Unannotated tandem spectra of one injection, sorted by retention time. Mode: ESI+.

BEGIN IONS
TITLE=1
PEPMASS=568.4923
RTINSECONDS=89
100.113 31
104.108 8
146.980 5
184.074 4
363.293 4
385.273 3
415.358 3
433.360 3
465.228 2
469.391 9
508.340 5
509.262 89
566.543 2
568.494 100
END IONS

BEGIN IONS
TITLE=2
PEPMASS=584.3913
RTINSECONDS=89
100.112 7
104.109 5
184.074 17
185.074 4
421.233 12
479.329 8
485.290 5
496.341 24
497.344 100
503.401 6
521.415 7
524.331 4
525.234 15
584.393 77
END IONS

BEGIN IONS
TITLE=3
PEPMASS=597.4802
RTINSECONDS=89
59.063 6
104.107 7
184.073 16
185.078 3
478.332 6
480.339 7
496.340 100
496.751 4
497.344 30
498.346 54
498.382 3
534.285 5
535.293 12
597.483 56
END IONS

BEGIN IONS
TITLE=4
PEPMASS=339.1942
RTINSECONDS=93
98.979 3
102.129 1
105.068 2
114.968 1
133.065 43
145.100 2
158.995 5
171.113 1
189.128 100
219.052 1
238.146 2
240.146 2
256.969 4
278.955 1
END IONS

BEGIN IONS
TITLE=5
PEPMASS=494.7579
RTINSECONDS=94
88.118 8
100.112 26
183.040 24
229.000 11
229.014 20
375.175 34
435.173 100
436.174 18
459.340 37
476.325 10
477.215 48
477.225 51
477.384 38
478.333 10
END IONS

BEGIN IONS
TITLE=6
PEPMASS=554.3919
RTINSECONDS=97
104.107 3
184.073 13
478.329 8
496.340 100
554.393 13
END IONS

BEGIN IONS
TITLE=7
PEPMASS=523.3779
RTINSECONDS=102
86.097 3
104.108 20
105.111 5
125.000 5
184.073 100
185.076 28
340.294 5
446.277 3
505.349 53
521.693 3
END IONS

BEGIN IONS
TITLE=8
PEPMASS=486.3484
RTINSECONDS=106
88.111 28
100.113 31
119.083 22
263.235 25
281.249 23
405.372 35
415.354 33
426.200 18
433.367 64
437.233 24
451.370 40
469.262 18
469.386 100
486.346 86
END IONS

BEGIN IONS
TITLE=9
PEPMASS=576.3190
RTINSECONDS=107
100.113 11
117.010 1
165.029 3
183.040 10
184.071 2
229.002 31
379.110 11
417.162 3
435.169 100
477.214 99
516.163 1
520.339 10
559.296 4
576.320 100
END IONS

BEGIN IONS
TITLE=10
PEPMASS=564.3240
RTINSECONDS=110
100.114 16
220.126 6
223.147 5
235.148 40
237.164 9
281.105 3
313.136 7
331.146 25
339.252 7
340.256 8
413.198 3
465.217 14
547.267 5
564.322 100
END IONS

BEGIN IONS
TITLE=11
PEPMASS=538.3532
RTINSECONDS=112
100.113 39
259.013 57
371.305 7
439.247 41
465.179 45
467.386 13
478.185 13
480.341 75
485.393 16
497.279 8
503.408 56
521.248 19
521.421 50
538.351 100
END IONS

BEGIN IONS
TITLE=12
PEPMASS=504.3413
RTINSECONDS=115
100.113 1
104.110 3
313.125 2
314.123 3
401.248 3
431.132 1
445.269 41
447.195 2
448.197 7
451.370 1
459.203 1
487.199 2
487.364 2
504.336 100
END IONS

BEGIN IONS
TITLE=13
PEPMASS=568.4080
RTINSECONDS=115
104.107 2
184.073 12
492.345 7
510.355 100
568.409 15
END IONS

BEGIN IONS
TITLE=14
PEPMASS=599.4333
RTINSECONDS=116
59.063 21
179.106 11
219.175 40
319.194 100
364.194 12
371.228 8
436.252 15
470.239 23
473.261 10
510.358 23
511.349 17
512.363 63
526.301 32
539.351 15
END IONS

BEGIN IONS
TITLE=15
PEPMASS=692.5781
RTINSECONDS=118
100.114 12
184.069 3
532.343 6
575.457 4
593.451 2
593.468 3
630.300 6
630.329 2
632.302 4
632.327 2
632.426 3
634.382 2
634.395 3
692.576 100
END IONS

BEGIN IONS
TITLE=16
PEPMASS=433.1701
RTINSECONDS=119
57.072 6
147.117 18
159.079 7
205.043 6
213.165 6
215.142 17
223.051 34
243.174 5
244.996 21
271.207 23
279.115 34
321.029 53
335.177 49
377.093 100
END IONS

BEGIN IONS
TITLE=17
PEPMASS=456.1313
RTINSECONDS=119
88.116 3
196.941 3
299.028 10
305.172 2
315.024 3
340.708 4
349.227 4
359.059 4
369.071 3
399.080 80
415.107 64
433.110 6
443.121 5
456.137 100
END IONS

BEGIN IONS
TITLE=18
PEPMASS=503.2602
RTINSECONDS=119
83.050 5
133.064 3
171.116 7
175.013 5
227.049 4
231.090 3
257.062 4
283.113 2
313.119 32
369.185 6
435.178 3
444.255 2
447.193 48
503.256 100
END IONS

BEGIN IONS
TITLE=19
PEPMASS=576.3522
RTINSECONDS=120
88.076 4
88.113 41
119.086 41
133.065 9
135.080 1
235.148 3
243.103 2
263.128 17
307.119 5
377.092 2
397.202 17
411.180 8
433.153 14
531.274 100
END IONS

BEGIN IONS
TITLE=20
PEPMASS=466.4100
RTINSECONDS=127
88.113 2
89.062 2
133.083 2
239.149 14
279.234 3
389.340 3
395.333 4
403.359 13
406.196 2
413.341 19
421.357 3
431.352 18
449.360 25
466.407 100
END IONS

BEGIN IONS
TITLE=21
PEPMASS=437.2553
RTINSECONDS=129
149.023 2
256.961 2
295.195 19
303.118 2
336.224 3
355.231 4
355.286 3
377.090 3
377.197 100
377.242 6
391.353 2
395.214 3
401.343 2
419.362 4
END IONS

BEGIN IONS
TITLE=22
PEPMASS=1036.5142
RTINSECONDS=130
119.086 3
133.064 1
263.127 2
307.116 2
397.201 5
411.184 2
487.233 1
489.207 1
506.369 2
531.274 100
532.285 1
548.300 35
1036.505 38
END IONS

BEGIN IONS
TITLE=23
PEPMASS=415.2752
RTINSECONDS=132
119.086 2
294.265 1
295.194 100
313.205 2
355.214 21
415.280 11
END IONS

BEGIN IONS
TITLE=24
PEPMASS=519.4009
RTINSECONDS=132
239.161 3
263.255 2
295.195 2
296.166 1
459.204 2
459.258 2
459.286 1
460.254 6
460.286 1
483.377 2
501.387 5
502.224 2
502.390 3
519.400 100
END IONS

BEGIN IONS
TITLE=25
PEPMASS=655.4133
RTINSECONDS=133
125.108 2
279.217 6
301.209 8
377.262 3
399.281 2
535.302 5
535.455 13
553.260 1
553.471 2
595.477 3
595.509 11
613.528 1
637.319 2
655.419 100
END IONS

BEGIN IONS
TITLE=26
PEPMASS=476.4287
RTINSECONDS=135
100.114 9
295.193 51
296.197 100
297.201 3
355.217 12
355.289 5
356.219 36
356.257 7
364.176 3
393.223 5
415.275 5
416.259 3
416.285 5
476.428 37
END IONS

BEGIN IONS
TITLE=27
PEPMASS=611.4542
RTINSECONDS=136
184.072 8
279.233 4
280.236 4
295.194 43
355.215 2
355.260 2
404.360 2
476.382 2
506.361 7
524.369 100
551.435 41
558.462 8
576.471 17
594.486 14
END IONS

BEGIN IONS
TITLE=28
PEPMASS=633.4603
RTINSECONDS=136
100.113 1
101.110 1
102.128 1
119.085 1
355.278 2
377.197 1
489.305 1
533.291 1
534.287 4
548.360 1
573.415 23
615.429 1
616.173 1
633.452 100
END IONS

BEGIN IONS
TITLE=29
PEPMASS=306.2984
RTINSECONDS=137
57.073 4
71.087 3
85.102 2
88.111 4
89.061 46
100.116 4
107.071 100
113.057 4
193.100 2
219.174 8
264.167 3
271.153 2
271.189 2
289.275 88
END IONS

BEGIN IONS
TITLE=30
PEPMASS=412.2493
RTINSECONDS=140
55.060 3
83.088 9
88.114 5
97.103 2
100.113 85
133.060 4
313.232 2
325.285 6
376.321 6
377.328 3
395.310 4
395.335 3
395.355 7
412.248 100
END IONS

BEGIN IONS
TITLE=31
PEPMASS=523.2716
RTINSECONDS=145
59.064 9
184.080 2
235.155 2
282.119 2
373.312 1
403.215 100
403.249 3
463.140 7
463.192 1
463.232 13
463.270 4
487.419 9
505.421 19
523.273 85
END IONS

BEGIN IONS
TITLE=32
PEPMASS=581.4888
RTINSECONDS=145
59.063 31
184.075 8
341.304 39
369.348 26
370.355 79
460.226 10
464.311 20
482.327 100
521.272 16
521.346 14
545.338 11
546.435 8
563.241 8
563.382 7
END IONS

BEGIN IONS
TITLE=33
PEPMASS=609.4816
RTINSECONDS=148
100.109 1
184.074 2
280.233 2
327.227 100
445.319 1
489.322 6
510.358 3
546.456 2
549.395 1
551.381 6
574.458 7
591.454 2
592.378 1
592.460 7
END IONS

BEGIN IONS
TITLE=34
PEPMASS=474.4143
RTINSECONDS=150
59.065 5
83.086 5
83.092 10
100.114 100
294.237 8
296.197 10
354.224 3
354.247 11
354.261 14
413.254 9
414.270 18
415.206 6
439.303 9
457.349 13
END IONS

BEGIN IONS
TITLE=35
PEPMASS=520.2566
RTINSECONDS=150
147.020 7
184.074 4
241.065 2
321.028 33
377.092 100
415.258 3
433.156 31
447.174 4
467.379 6
485.385 7
503.233 89
503.400 9
503.421 5
520.262 37
END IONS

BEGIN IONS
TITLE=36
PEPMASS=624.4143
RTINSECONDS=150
59.063 15
83.088 2
100.115 3
102.133 1
184.074 4
185.071 6
186.076 2
520.278 1
525.365 5
553.422 3
562.312 3
564.337 9
607.456 3
624.410 100
END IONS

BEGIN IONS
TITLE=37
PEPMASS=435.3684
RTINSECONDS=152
84.080 10
88.114 13
89.058 8
133.085 19
145.099 18
165.026 5
177.114 15
229.005 40
239.146 100
256.960 9
336.183 48
352.193 83
399.336 45
417.342 55
END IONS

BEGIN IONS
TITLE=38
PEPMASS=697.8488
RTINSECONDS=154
100.112 3
337.023 2
393.090 3
525.181 8
526.183 5
581.242 33
582.246 22
637.304 97
638.162 2
638.308 100
639.303 2
659.285 76
660.287 4
697.849 8
END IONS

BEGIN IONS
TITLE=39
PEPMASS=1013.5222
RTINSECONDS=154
100.112 3
376.311 1
525.178 2
581.242 12
637.305 100
638.311 6
654.329 23
655.326 2
736.410 100
737.404 6
737.435 3
974.930 7
975.440 1
1013.523 37
END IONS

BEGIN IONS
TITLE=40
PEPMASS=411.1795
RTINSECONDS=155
100.109 10
133.064 64
135.077 5
151.094 5
196.123 4
198.129 6
243.101 6
277.114 5
411.181 100
END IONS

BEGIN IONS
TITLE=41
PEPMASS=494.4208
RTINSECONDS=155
88.116 3
105.072 5
201.161 4
279.229 5
307.258 7
343.279 4
365.260 4
395.246 7
423.355 10
431.382 10
441.370 35
459.381 28
477.392 100
494.417 65
END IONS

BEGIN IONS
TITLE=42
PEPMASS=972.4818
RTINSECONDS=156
525.180 2
581.243 16
582.244 1
637.305 100
638.311 10
654.331 32
655.334 3
972.480 21
END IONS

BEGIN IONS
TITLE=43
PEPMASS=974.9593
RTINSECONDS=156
581.241 13
582.245 3
637.304 100
638.311 18
639.312 7
640.316 5
654.333 19
655.333 4
656.344 2
659.287 67
660.287 6
966.441 4
966.948 2
974.957 68
END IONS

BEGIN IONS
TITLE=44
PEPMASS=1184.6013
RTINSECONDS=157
119.086 3
263.127 2
307.118 2
397.201 5
411.181 3
531.274 100
548.302 11
637.304 9
654.332 3
1184.601 45
END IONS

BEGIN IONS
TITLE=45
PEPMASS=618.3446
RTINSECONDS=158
88.077 15
88.113 41
119.085 21
133.064 5
235.146 2
243.102 1
261.112 1
263.128 9
307.116 4
397.202 11
411.180 7
531.274 100
616.404 2
END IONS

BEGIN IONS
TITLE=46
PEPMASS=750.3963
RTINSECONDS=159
79.058 2
100.114 2
114.091 10
184.064 1
525.180 2
553.253 1
581.243 10
637.307 21
651.375 1
688.379 1
690.312 4
690.420 2
698.309 1
750.386 100
END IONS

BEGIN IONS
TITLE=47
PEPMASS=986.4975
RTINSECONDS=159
349.206 3
581.249 15
582.249 2
616.169 3
637.304 99
638.306 10
654.328 24
659.290 8
660.292 5
675.250 2
676.255 3
682.361 100
683.373 5
986.492 39
END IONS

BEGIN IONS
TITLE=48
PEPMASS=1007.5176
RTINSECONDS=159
369.296 16
370.302 19
371.302 5
581.240 9
637.303 100
638.308 13
654.329 20
659.298 3
724.401 63
725.415 6
737.263 3
947.508 26
947.547 6
1007.522 26
END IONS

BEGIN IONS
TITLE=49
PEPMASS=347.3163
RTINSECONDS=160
84.082 15
89.063 44
98.985 16
143.086 15
151.098 95
165.119 10
199.063 17
263.153 13
294.926 28
298.237 14
329.989 22
330.006 100
330.216 15
330.267 37
END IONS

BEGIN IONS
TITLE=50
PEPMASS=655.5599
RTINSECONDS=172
59.063 6
337.022 2
393.090 1
444.350 3
470.129 1
525.185 2
526.184 5
581.244 4
582.247 32
637.306 1
638.307 100
655.562 62
END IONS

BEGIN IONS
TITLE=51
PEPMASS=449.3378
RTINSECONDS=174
59.064 20
88.111 2
100.113 4
279.134 5
283.149 4
328.972 2
362.203 3
366.199 2
366.220 3
403.332 2
407.238 4
414.286 2
431.363 3
449.344 100
END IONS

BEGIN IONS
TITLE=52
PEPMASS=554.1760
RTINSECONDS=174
207.030 10
223.062 28
267.000 22
281.050 21
297.083 6
341.013 5
355.070 71
371.100 100
419.179 4
420.188 8
519.146 4
537.149 10
537.436 5
554.171 26
END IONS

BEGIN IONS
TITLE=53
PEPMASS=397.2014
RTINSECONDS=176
83.089 3
100.114 5
119.085 43
133.062 9
199.102 3
207.103 6
208.140 3
252.136 2
256.954 4
263.115 3
263.130 9
337.177 3
380.185 6
397.205 100
END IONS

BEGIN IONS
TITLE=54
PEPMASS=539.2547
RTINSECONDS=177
88.110 3
120.093 3
131.075 6
159.080 12
175.016 3
253.124 3
349.300 5
483.175 25
483.203 10
486.409 8
504.448 6
522.405 18
522.433 10
539.256 100
END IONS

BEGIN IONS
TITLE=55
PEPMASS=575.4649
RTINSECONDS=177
271.204 5
279.115 12
321.030 5
335.177 16
377.092 17
403.359 3
433.154 100
435.345 3
463.334 3
507.233 3
515.341 3
539.455 3
557.455 35
575.469 85
END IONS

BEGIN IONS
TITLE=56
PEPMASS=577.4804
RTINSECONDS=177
119.085 19
120.090 6
133.065 4
263.129 6
264.130 4
307.113 2
397.201 4
398.203 8
412.185 5
531.263 2
531.284 3
532.278 100
559.470 7
577.480 11
END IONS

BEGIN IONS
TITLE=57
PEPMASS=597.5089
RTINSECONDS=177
219.170 12
281.246 43
317.268 19
404.353 13
455.127 16
537.280 18
537.310 14
544.479 27
561.469 16
561.495 19
562.490 100
579.499 59
580.468 18
580.502 20
END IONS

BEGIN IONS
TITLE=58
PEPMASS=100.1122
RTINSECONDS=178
53.042 4
55.058 100
83.088 71
100.115 61
END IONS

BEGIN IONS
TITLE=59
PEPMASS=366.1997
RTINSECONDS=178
84.086 11
88.113 42
100.114 8
181.064 21
201.045 16
223.088 10
223.103 6
223.119 6
265.122 5
279.093 100
324.195 9
331.254 7
349.313 6
366.200 43
END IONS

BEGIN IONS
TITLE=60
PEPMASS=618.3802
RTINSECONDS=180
88.077 22
88.113 68
119.085 16
133.064 4
161.133 2
235.149 2
263.125 7
279.123 1
307.118 4
397.201 10
411.178 7
435.166 4
531.272 100
573.326 3
END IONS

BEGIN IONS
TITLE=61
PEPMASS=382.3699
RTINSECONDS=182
55.056 5
83.087 6
100.112 100
163.150 3
191.169 5
224.143 4
239.150 4
279.093 3
295.182 6
340.189 7
365.293 5
365.337 10
365.353 6
382.370 63
END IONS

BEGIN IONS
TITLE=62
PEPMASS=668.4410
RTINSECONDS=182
59.063 10
100.108 1
135.078 1
138.102 2
391.295 3
632.357 1
651.343 9
668.441 100
END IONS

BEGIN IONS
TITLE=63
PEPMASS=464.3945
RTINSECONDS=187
74.098 4
84.084 5
100.114 4
133.085 3
148.063 2
223.071 3
343.015 4
404.226 3
405.229 15
406.245 6
447.092 2
447.208 4
447.375 9
464.392 100
END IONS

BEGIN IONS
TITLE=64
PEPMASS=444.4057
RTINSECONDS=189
83.086 2
100.113 33
309.213 9
310.214 28
323.226 33
324.229 100
342.238 3
363.369 2
383.270 2
384.252 17
384.282 9
384.307 2
427.360 2
444.404 26
END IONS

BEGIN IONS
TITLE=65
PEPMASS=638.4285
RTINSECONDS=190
59.063 14
363.161 1
363.186 1
419.232 1
526.189 1
553.246 1
582.232 3
582.265 2
593.366 3
603.496 1
621.313 9
621.440 1
638.424 100
END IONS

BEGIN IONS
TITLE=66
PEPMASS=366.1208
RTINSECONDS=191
88.112 27
100.111 6
181.062 22
201.048 16
223.107 42
265.117 14
279.093 100
282.185 5
283.152 9
307.226 5
349.275 21
366.123 11
END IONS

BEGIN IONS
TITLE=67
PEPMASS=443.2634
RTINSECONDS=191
309.210 20
322.208 1
323.225 100
324.230 1
341.239 2
383.248 16
383.282 7
425.239 1
END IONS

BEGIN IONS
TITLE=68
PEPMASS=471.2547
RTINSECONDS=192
100.118 1
111.122 1
323.221 2
327.291 3
328.294 12
411.315 1
413.268 10
436.287 8
436.398 3
453.301 1
454.227 1
454.303 5
454.387 1
471.257 100
END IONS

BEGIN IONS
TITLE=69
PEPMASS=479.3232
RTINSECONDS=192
59.063 17
88.078 5
88.113 11
89.074 1
89.108 2
101.112 1
309.214 7
323.231 6
396.198 2
419.151 2
419.208 4
421.355 2
461.407 2
479.325 100
END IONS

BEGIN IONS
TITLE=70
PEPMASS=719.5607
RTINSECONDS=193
149.028 3
184.075 8
185.075 2
328.324 3
329.236 8
329.332 3
393.283 3
413.267 72
659.289 6
675.470 4
675.494 7
675.521 2
684.492 1
719.561 100
END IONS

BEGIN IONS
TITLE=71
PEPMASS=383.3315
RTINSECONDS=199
59.063 2
81.073 2
88.113 4
100.112 13
127.083 1
130.934 1
284.172 2
284.292 12
296.293 2
323.225 36
324.223 2
325.286 3
366.203 2
383.332 100
END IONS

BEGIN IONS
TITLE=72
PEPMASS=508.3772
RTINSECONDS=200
88.077 14
88.113 53
100.113 3
118.124 3
421.257 1
426.331 1
448.198 2
473.356 3
473.405 2
490.400 1
491.289 4
491.423 2
506.734 1
508.371 100
END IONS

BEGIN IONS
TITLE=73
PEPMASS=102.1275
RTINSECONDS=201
53.005 1
57.073 1
58.068 3
60.048 53
60.084 27
72.081 1
74.099 2
74.105 1
102.129 100
END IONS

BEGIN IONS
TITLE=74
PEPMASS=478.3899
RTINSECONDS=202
88.077 16
88.113 100
478.385 82
END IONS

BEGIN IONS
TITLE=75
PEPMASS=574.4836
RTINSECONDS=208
184.143 2
261.222 3
277.217 14
279.230 21
333.272 3
395.344 3
447.334 3
455.341 4
487.383 4
521.436 16
539.450 18
556.469 5
557.457 100
574.477 76
END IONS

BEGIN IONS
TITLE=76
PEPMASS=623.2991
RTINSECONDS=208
59.061 10
100.112 3
476.232 5
561.278 2
623.306 100
END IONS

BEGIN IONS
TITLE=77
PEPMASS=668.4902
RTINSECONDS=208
83.091 6
88.114 3
100.113 14
119.083 6
273.262 3
569.345 4
569.372 9
569.392 7
581.400 1
595.287 3
610.374 4
633.530 1
651.338 8
668.486 100
END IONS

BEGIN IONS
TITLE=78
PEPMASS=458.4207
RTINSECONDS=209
88.078 13
88.113 63
100.114 9
315.179 6
338.243 4
395.386 4
398.292 19
423.355 4
423.390 3
440.370 3
441.339 4
441.356 9
456.906 3
458.420 100
END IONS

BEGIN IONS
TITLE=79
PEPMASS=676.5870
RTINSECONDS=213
100.113 14
279.230 2
391.292 1
557.147 3
557.169 2
559.474 3
577.347 2
577.484 4
591.399 1
616.174 48
616.437 4
617.183 3
618.382 1
676.584 100
END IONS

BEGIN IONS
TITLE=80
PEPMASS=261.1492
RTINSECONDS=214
71.952 11
88.108 22
98.975 100
99.984 27
140.007 14
141.035 21
158.997 11
159.037 26
159.997 22
160.039 26
201.063 25
201.099 21
220.058 39
244.218 18
END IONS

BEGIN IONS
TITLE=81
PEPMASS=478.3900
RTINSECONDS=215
88.076 11
88.113 100
391.286 1
478.385 72
END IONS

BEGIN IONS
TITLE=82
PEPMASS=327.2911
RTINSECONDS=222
88.114 14
98.985 100
100.113 44
152.063 23
174.990 68
215.025 24
228.095 29
233.037 41
240.143 17
250.996 57
251.046 24
309.277 68
309.297 12
327.292 76
END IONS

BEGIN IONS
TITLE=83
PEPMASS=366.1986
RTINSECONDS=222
88.113 43
127.091 4
181.064 6
201.044 16
223.105 14
265.150 4
279.091 100
282.182 13
283.142 9
283.212 6
324.199 13
349.234 4
349.275 8
366.203 36
END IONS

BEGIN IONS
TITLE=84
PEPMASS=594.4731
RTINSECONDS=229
100.114 10
184.073 1
245.228 3
279.228 14
477.402 2
513.441 1
523.449 6
531.483 2
541.450 5
559.469 17
577.368 2
577.456 2
577.484 10
594.473 100
END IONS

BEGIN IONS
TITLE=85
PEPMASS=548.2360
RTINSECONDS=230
117.036 5
119.086 9
159.083 10
175.060 13
217.126 100
266.998 6
291.146 41
317.109 6
355.069 22
489.246 7
531.206 21
531.274 24
531.443 30
548.237 58
END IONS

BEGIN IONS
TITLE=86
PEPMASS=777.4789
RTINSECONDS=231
163.112 7
179.107 12
217.158 6
219.174 59
468.214 7
524.273 25
592.262 9
616.184 3
630.316 6
648.327 50
686.380 8
704.389 23
742.437 10
777.481 100
END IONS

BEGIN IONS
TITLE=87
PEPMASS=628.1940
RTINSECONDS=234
207.032 7
223.063 24
241.073 3
266.999 20
281.051 19
297.083 7
341.018 17
355.071 92
371.101 100
429.090 13
445.119 26
593.156 7
611.169 6
628.194 73
END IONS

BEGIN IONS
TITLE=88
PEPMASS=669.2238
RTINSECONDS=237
59.062 18
219.173 72
279.096 7
413.271 6
414.267 3
570.318 2
570.372 3
596.365 23
609.159 3
609.394 3
616.171 5
633.415 3
652.533 3
669.219 100
END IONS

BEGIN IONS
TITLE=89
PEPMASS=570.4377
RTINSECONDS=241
100.114 2
177.090 43
371.203 14
385.208 6
387.903 2
489.461 13
499.451 4
507.492 5
517.456 8
517.475 2
535.473 6
553.401 3
553.494 4
570.434 100
END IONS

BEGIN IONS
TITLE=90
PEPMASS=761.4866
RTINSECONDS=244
179.106 4
203.141 2
219.174 86
632.331 2
688.395 4
744.456 10
761.483 100
END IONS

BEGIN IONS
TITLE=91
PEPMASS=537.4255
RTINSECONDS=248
59.063 17
100.110 1
146.154 2
147.059 1
281.050 2
335.187 2
375.292 2
385.285 3
477.200 4
477.320 13
502.424 1
520.289 2
535.697 2
537.424 100
END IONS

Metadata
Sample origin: Homo sapiens
Study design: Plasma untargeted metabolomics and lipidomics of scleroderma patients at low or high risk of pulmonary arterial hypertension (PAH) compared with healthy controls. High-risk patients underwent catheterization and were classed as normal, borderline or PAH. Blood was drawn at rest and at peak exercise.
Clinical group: scleroderma with PAH
Treatment: peak exercise
Method: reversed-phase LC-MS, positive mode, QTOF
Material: plasma
Title: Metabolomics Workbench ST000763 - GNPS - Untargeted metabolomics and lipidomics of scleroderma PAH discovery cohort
